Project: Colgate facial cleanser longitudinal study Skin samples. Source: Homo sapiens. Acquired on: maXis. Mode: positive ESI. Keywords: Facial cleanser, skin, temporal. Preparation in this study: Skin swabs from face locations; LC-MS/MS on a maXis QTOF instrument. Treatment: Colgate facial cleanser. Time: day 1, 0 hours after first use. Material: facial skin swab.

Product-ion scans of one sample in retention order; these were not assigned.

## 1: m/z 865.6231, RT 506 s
strong (>30%): 865.6198
medium (5-30%): 469.2887
weak (<5%): 477.3541 297.3177 471.3079 208.1031 261.1487 421.3210 399.2772 367.3392 95.0875 609.3170 397.1872 109.0991 173.1293 191.1147 203.1258 470.2999 478.3434 119.0831 354.2361 274.1115 534.3713 862.6691 357.2013 275.1917 474.3539 241.2132 496.2956 146.0999 480.3811 550.5057 552.5109 395.1991 588.4866 864.0641

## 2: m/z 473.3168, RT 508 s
strong (>30%): 361.1916 473.3155 417.2509 305.1258 362.1950 249.0679
medium (5-30%): 471.3312 306.1320 161.0980 283.2687 129.0649 418.2621 173.0325 107.0808 267.1685 177.1261 374.3088 250.0669 433.3404 471.2510 389.0562 149.0598 376.2952 420.2466
weak (<5%): 239.1139 307.1387 211.0962 470.1674 174.1114 158.1042 405.1128 363.9613 363.3546 370.0390

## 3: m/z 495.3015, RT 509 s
strong (>30%): 495.3058
medium (5-30%): 98.9840 97.0611 355.2751 493.3911 205.1525 251.2372 492.3896 109.0980 175.1102 211.0987 149.0640 177.0841 385.3018 226.2126 338.2347 213.1383 435.1444 247.2434
weak (<5%): 267.1760 435.3400 286.2828 297.0913 324.1542 461.2911 140.0636 293.1653 435.3992 270.3011 196.1730 280.2359 299.2706 215.0958 480.4741 493.2374 449.3774

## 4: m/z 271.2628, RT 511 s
strong (>30%): 243.2240 158.1538 240.2337
medium (5-30%): 97.0650 171.1109 151.1072 197.0794 89.0587 103.0743 217.1940 244.2334 96.0864 253.2149 111.0740

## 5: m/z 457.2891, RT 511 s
strong (>30%): 457.2929
medium (5-30%): 109.0993 437.4063 397.3943 223.0907 145.0884 441.3679 127.0749 179.1411 207.2063 295.2705 157.0879 237.0982 275.1932 194.1282 403.2083 153.0864 299.2731 123.0435 423.3592 455.2254 223.0606 151.1478 199.1286 139.1049
weak (<5%): 357.2370

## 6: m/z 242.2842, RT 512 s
strong (>30%): 242.2827
weak (<5%): 206.1900

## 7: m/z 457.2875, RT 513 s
strong (>30%): 457.2928
medium (5-30%): 113.0591 183.1325 287.0299 274.1674 159.1097 397.3420 436.3538 165.1275 177.1584 455.3787 153.0007 455.3189 107.0855 403.2389 180.0465 189.1618 440.4196 291.1059 368.3925 327.2679 245.2288 273.1750 311.1498

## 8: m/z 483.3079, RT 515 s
strong (>30%): 483.3082
medium (5-30%): 282.2713 87.0463 303.1846 481.3433 465.4108 394.3247 117.0898 215.1256 224.1000 463.3818 285.2144
weak (<5%): 325.2009 353.1919 257.2257 447.4238 464.4052 195.1412 178.1308 146.1131 225.2287 254.2504 241.1433 271.2768 181.1196 191.0638 349.1636 480.3937 436.2393 481.3929 197.1354 481.2503 425.2813 481.5374

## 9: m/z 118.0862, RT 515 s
strong (>30%): 118.0865
medium (5-30%): 118.1171 118.0416

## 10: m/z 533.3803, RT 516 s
strong (>30%): 533.3795
medium (5-30%): 298.2725 516.4761 280.2574 278.2397 300.1451 253.1097 263.2423 117.0954 251.1702 531.4570 175.1315 531.2592 283.1727 489.3895 297.2578 307.1097 471.2971 270.2375 350.9547 165.1657 255.0826 425.3438
weak (<5%): 299.3112 531.3979 222.1806 473.3108 308.2968 239.1484 250.2636 268.2252 296.2581 373.2077 124.0846 251.0388 499.3797

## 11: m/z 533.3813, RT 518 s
strong (>30%): 533.3770
medium (5-30%): 280.2593 531.3718 282.2829 262.2474 219.2149 530.4583 281.2683 298.2888 469.4634 498.4620 363.1690 530.3801 530.4230 254.2435 516.4686
weak (<5%): 281.2409 295.1934 299.3206 221.1120 252.2751 292.2043 489.7824 375.1972 421.1118 251.1581 273.1807 296.2676 299.2485 243.2895 275.1667 319.1405 435.3014 226.1321 109.0957 518.4633

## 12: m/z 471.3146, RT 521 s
strong (>30%): 471.3090
medium (5-30%): 191.1750 98.9849 285.2871 391.2871 469.3746 127.0739 281.1468 416.2542 469.2444 267.1236 104.9694 437.2889 263.2342 432.2767 187.1862 229.0659 223.0909 395.3545 162.1306 256.2155 341.3234 427.3565 380.3292 417.7457 411.3520 468.1985 465.3940
weak (<5%): 465.5297

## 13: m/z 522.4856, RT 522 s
strong (>30%): 522.4933 298.2696 299.2760
medium (5-30%): 504.4771 280.2554 266.2414 505.4721 281.2673 520.4127 473.3525 294.2658 309.1784 263.2412 320.1458 252.2634 163.1422 284.2564 507.4169 169.0820 197.1835 225.2149 162.1257 395.1819 416.2216 506.4992 479.3716 268.2603 117.0951 519.3625 211.1576 254.2505 520.3638 505.1288
weak (<5%): 481.2755 205.1023

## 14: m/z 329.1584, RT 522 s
strong (>30%): 329.1568
medium (5-30%): 287.9170 93.0694 127.1167 187.1541 327.2348 255.1211 313.3122 212.1385 268.9665 113.1306 230.1030

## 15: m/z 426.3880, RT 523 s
strong (>30%): 226.2170
medium (5-30%): 244.2296 227.2172 95.0477 175.1477 215.1763
weak (<5%): 281.2264 125.1207 149.1304 426.3868 291.2087 283.2505 341.3227 233.1732 325.3320 256.2890 286.2560 198.1797 407.2914 226.1045 207.0918 423.2097 191.1752 255.2426 269.2078 277.2497 295.1560 125.0722 211.1303 269.0479 121.1037 192.1808

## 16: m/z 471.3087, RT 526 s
strong (>30%): 471.3147
medium (5-30%): 469.3653 207.1528 197.0764 227.2551 469.3140 257.1631 175.1343 186.1462 447.8569 310.3425 391.0120 455.1942 469.3953 323.1808 215.0984 469.2645 468.3484 340.2685 433.3044 451.4449 227.2006
weak (<5%): 206.0438

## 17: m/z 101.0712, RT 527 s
strong (>30%): 101.0702 100.0783
medium (5-30%): 100.1109
weak (<5%): 101.3357

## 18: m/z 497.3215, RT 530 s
strong (>30%): 497.3205
medium (5-30%): 494.5607 495.5756 267.1711 268.1833 87.0421 495.2481 463.2160 320.2487 221.1117
weak (<5%): 438.2476 494.3811 367.1839 351.1760 365.2004 379.2442 435.3581 239.1619 255.1993 476.4565 375.3590 439.2518 267.1247 461.3878 319.2227 282.2495 432.0635 479.3618 465.4128 263.3159

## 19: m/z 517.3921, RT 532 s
strong (>30%): 517.3867 235.1241 515.3521
medium (5-30%): 195.1332 227.2159 95.0853 250.2619 335.3002 194.1549 233.1158 245.1409 440.3798 469.3070 499.2652 515.2488 371.3092 418.3527 209.0827 463.1811 515.7217 328.3077 515.4236 515.3117 135.1150 311.3165

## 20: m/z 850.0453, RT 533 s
strong (>30%): 808.0014 850.0435
medium (5-30%): 809.0073 563.9567 675.9818 228.9141
weak (<5%): 233.1776 391.9266 319.9216 655.9695 676.9656 359.9420 583.9717 809.1881 435.2480 179.1520 328.9578 360.9309 253.2240 411.9450 236.9552 279.2217 499.1716

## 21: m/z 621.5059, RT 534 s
strong (>30%): 621.5076
medium (5-30%): 539.9960 619.3652 540.0341 287.9401 475.9897 477.9903 267.9338 227.9257 274.9252 228.9167 273.1449 229.9320 618.4438 353.9420 289.9482 413.9928 243.9437 191.1812 288.1917 237.1625 133.1012 253.1949 393.9558 605.4926 369.2238 430.3775 245.9325 258.9777 351.9585 349.2598 619.4344 231.1982 333.1625 98.0668 187.1107

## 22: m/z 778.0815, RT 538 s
strong (>30%): 693.9918 736.0368
medium (5-30%): 778.0878 561.9685 541.9619 460.0040 117.0894 694.9926 233.1802 204.1373 694.0897 203.1174 275.9372 157.1219 235.1257 169.1267 187.1522 235.2171 251.2044 239.2848 513.9817 159.1431 223.9363 245.9389 312.2984 256.9656 328.9849
weak (<5%): 246.9273 297.9326 337.8354 257.9561 310.2842 337.3060 450.9439 185.1145 242.2144

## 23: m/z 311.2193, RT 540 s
strong (>30%): 270.2758 211.1714 137.1004 271.2800 125.0908 212.1645 151.1523 205.1248 295.1931 205.1024 149.0889 233.1832 237.2258 151.1365 194.1555 237.1164 279.2236
medium (5-30%): 275.1898 295.1526

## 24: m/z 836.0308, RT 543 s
strong (>30%): 836.0327 808.0060
medium (5-30%): 117.0890 115.1105 175.1312 233.1509 503.4036 537.4927 195.1506 245.9402 359.2492 297.3028 291.2376 423.3581 340.1434 655.9877 371.2478 675.9946 276.2105 321.2564 421.3289 211.1300 289.9182 431.2957 469.9685 523.4630 123.0777 810.0062 119.0937 347.9895 479.9714 203.1310 227.9207 244.9254 389.7716 534.4609

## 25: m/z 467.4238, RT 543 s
strong (>30%): 226.2144 244.2269
medium (5-30%): 124.0868 266.2441 199.1647 109.0707 153.1642 433.2609 449.4288 284.2536 123.1121 227.1986 214.1149 109.0616 223.0563 245.2293 287.1613 169.0753 255.2348 427.1563 409.3657 393.4139 453.3310 439.0553 450.3719 465.4027 448.2894 225.0554
weak (<5%): 246.0904

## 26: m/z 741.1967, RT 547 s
strong (>30%): 299.0612 503.1084 429.0902 300.0627
medium (5-30%): 504.1046 301.0609 239.0945 359.0250 505.1041 355.0709 415.0366 281.0481 416.0369 506.1027 225.0400 149.0427 430.0915 175.1335 360.0296 266.9986 283.0296 431.0850 344.9791 124.0830 215.1668 268.9749 357.0684 522.1265 737.6339 327.9630 432.0869 361.0110 324.9873 200.1218 313.1043 157.1237

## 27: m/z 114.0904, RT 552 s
strong (>30%): 114.0920
medium (5-30%): 97.0645

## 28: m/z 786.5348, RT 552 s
strong (>30%): 124.0863 663.4538
medium (5-30%): 495.2607 607.3932 551.3325 664.4426 383.1453 439.2008 608.3865 786.5323 552.3300 363.1682 307.1087 123.0928 609.4022
weak (<5%): 125.0840 175.1283 209.2285 227.2093 441.2084 496.2672 101.0935 173.1326 185.1507 327.0733 121.1003 553.3113 207.1385 359.1522 267.2285 273.2036 389.2768 440.2016 126.0629 675.4375 115.0740

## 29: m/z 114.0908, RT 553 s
strong (>30%): 114.0903
medium (5-30%): 97.0637

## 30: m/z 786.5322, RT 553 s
strong (>30%): 124.0860 663.4492 495.2613 664.4652
medium (5-30%): 551.3269 607.3915 439.2032 496.2614 327.0802 553.3387 552.3318 384.1430 383.1293 786.5286 608.3890 331.2558 445.2743 291.2271 99.0765 385.2126 234.1832 665.4755 783.6450 125.0763
weak (<5%): 157.1146 123.0908 203.1247 353.2682 111.0813 256.2265 141.1665 307.1023 263.2323 661.6425 383.2329 261.1718

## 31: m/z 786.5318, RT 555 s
strong (>30%): 663.4463 124.0870 607.3981 495.2650 551.3232
medium (5-30%): 664.4651 552.3326 327.0777 233.1679 440.1959 125.0872 255.2297 496.2659 157.1268 383.1521 291.2200 275.0519 173.1486 229.1605 657.4988 439.1929 504.2788 665.4527 117.0931 175.1273 95.0885 608.4061 747.9750 123.0929 523.3737 490.3539 283.2633 770.7310 255.1512 279.1800 410.4129

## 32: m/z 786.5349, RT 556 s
strong (>30%): 124.0857 663.4559
medium (5-30%): 664.4400 439.2025 496.2652 383.1350 551.3319 327.0747 607.3834 495.2595 255.2291 440.2165 237.2101 119.0950 125.0942 786.5291 123.0871 233.1668 608.3751
weak (<5%): 393.3918 173.1572 783.5698 290.1810 331.2494 293.2060 326.3065 552.3282 292.2251 528.5096 559.5814 207.1299 400.2328 767.7313 604.5492 201.1693 384.1351

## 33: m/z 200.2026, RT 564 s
strong (>30%): 200.1993
medium (5-30%): 182.1529

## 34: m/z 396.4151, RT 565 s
strong (>30%): 396.4159
medium (5-30%): 299.1591 128.1086 137.1332 179.1793 175.1341 205.1683 101.0922 177.0384 394.1948 145.0950 265.1375 379.3476
weak (<5%): 380.3057

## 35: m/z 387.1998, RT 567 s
strong (>30%): 387.1991 385.3443
medium (5-30%): 385.2901 95.0818 183.0998 365.2405 385.2587 341.2617 305.9432

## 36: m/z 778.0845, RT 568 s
strong (>30%): 693.9916
medium (5-30%): 778.0836 269.2436 736.0449 233.1906 694.9980 541.9731 149.1342 225.9408 223.9495 155.9888 291.2253 227.9404 338.9332 449.9579 696.0063 87.0438 289.9272 355.9570 205.1923 270.2568 281.2473 309.2740 775.5500 117.0869
weak (<5%): 207.1316 298.9330 481.3492 235.9717 285.0169 521.4316 694.2251 367.9897 755.5286 173.1141 315.9469

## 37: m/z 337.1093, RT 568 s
strong (>30%): 337.1093 335.2208
medium (5-30%): 247.2355 97.0024 304.3062 137.1343 156.1690 331.8644 268.2674 257.2197 335.2796 253.1721 254.2447 321.2596 142.9235 291.1755 95.9249 321.3076 220.1490 317.2090

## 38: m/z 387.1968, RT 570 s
strong (>30%): 387.1984
medium (5-30%): 356.0893 283.1537 271.1523 299.0606 239.1199 167.0638 341.1749 385.2454 369.2470 345.3505 385.2963

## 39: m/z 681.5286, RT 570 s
strong (>30%): 681.5265
medium (5-30%): 365.1443 679.4523 101.0928 127.0693 396.4118 319.2115 291.2124 179.1431 223.1284 401.3666 678.6815 679.5359 678.4178 410.3798
weak (<5%): 160.0875 599.9593 419.3552 238.2200 660.6763 401.1422 238.1779 399.1855 351.2069 361.3854 663.5158 495.2646 137.0954 351.9158 664.6310 117.0878 485.9312 597.9500 233.1678 255.2277 256.2708

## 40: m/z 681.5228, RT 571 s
strong (>30%): 681.5281
medium (5-30%): 269.2678
weak (<5%): 115.0748 661.4864 221.1905 351.2190 117.0921 291.2211 660.5024 259.1431 263.1732 645.3668 282.2549 679.4438 313.3256 596.9028 99.0803 425.2755 428.2505 407.2970 228.2048 259.9766 350.1812 233.1787 274.1484 465.9276 104.0694 445.1223 381.1371 461.3930 318.2957 365.1472 367.1942 557.9398 541.2305 371.1024
